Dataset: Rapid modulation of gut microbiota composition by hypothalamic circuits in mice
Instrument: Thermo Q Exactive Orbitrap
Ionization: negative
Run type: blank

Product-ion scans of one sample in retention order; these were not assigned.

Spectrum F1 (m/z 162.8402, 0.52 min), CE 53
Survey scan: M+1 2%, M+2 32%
# M/Z	intensity
162.8405	100
118.9940	1
91.9928	1

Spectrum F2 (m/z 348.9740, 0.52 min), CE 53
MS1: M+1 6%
# M/Z	intensity
182.9896	7
112.9871	32
68.9959	100

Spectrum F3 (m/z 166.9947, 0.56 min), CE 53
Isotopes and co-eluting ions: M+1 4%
# M/Z	intensity
166.9945	4
68.9959	100

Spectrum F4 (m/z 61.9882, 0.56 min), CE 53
# M/Z	intensity
61.9884	100

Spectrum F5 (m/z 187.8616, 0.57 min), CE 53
# M/Z	intensity
187.8620	7
159.8800	47
141.8694	71
61.9883	100

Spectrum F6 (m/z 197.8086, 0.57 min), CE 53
# M/Z	intensity
197.8090	31
162.8405	100
160.8434	38
61.9885	5

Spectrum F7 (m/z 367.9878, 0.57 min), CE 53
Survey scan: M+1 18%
# M/Z	intensity
183.9930	4
182.9894	3
113.9903	12
112.9870	22
69.9992	19
68.9959	100

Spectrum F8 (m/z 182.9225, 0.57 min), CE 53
# M/Z	intensity
112.9871	33
68.9959	100

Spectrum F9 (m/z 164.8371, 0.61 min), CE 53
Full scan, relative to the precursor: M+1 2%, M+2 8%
# M/Z	intensity
164.8373	100
128.9919	2
107.0206	1
91.9918	2

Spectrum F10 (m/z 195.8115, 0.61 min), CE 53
# M/Z	intensity
195.8118	23
160.8434	100

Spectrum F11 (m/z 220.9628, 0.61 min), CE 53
# M/Z	intensity
203.8880	3
185.8776	2
182.9902	6
112.9871	22
68.9958	100

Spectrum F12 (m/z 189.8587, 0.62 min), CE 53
# M/Z	intensity
189.8592	6
161.8772	43
143.8665	62
61.9883	100

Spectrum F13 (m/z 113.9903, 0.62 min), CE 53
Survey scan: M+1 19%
# M/Z	intensity
113.9903	10
91.9902	3
69.9992	96
68.9958	100

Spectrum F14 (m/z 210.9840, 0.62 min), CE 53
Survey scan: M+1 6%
# M/Z	intensity
166.9950	25
163.1004	5
107.1390	5
91.9902	7
79.0942	4
68.9959	100

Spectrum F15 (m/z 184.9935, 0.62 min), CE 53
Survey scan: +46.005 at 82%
# M/Z	intensity
114.9912	24
69.9992	5
68.9958	100

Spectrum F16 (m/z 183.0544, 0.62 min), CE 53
# M/Z	intensity
112.9871	31
68.9958	100

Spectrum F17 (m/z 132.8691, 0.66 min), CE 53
# M/Z	intensity
132.8692	11
112.9871	19
68.9959	100

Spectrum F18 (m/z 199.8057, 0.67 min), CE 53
# M/Z	intensity
199.8057	43
188.8318	3
164.8373	84
162.8404	100
91.9945	3
91.9897	5
81.0584	3
72.9365	2
61.9884	4
55.9899	3

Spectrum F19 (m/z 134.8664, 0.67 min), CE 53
# M/Z	intensity
134.8668	100
100.9404	1
99.9268	6
91.9947	1
91.9894	3
68.9959	2

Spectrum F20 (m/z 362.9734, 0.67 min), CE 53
# M/Z	intensity
178.9790	3
84.9912	100

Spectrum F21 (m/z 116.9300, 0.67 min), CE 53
# M/Z	intensity
116.9299	54
99.9268	100
91.9945	2
91.9896	3
73.0299	5

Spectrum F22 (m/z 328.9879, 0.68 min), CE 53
# M/Z	intensity
144.9932	34
144.8595	7
91.9896	8
87.9261	15
80.9962	100
78.9304	7
78.0102	7
74.9542	14
68.9960	32
57.0283	7

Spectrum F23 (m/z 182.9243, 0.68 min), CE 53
# M/Z	intensity
112.9871	29
68.9959	100

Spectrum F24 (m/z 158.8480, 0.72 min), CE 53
# M/Z	intensity
158.8482	58
120.0440	4
112.9871	9
91.9929	7
68.9958	100

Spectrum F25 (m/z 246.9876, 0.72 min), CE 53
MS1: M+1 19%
# M/Z	intensity
91.9921	2
62.9927	5
62.9854	11
61.9883	100

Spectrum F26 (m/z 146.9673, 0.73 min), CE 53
# M/Z	intensity
123.9485	5
102.9504	10
87.9258	14
74.9695	3
64.0734	3
61.9884	100
58.9590	4
53.0188	3

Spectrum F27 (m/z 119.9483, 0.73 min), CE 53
# M/Z	intensity
72.2424	3
61.9884	100
59.8002	3
54.3206	3
51.5447	2
50.8062	3

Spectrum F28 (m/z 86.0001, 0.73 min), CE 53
# M/Z	intensity
86.0002	100
79.6623	9
58.4649	9
53.4400	9

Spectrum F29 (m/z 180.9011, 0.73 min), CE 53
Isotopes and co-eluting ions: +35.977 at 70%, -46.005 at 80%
# M/Z	intensity
136.9113	17
136.0384	6
133.8231	7
133.1210	6
127.8402	6
92.9208	100
87.9261	7
83.0258	9
51.9441	5

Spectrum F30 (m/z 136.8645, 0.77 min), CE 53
# M/Z	intensity
136.8641	100
99.9269	6
93.0354	12
92.9207	10
91.9923	6
61.0634	3
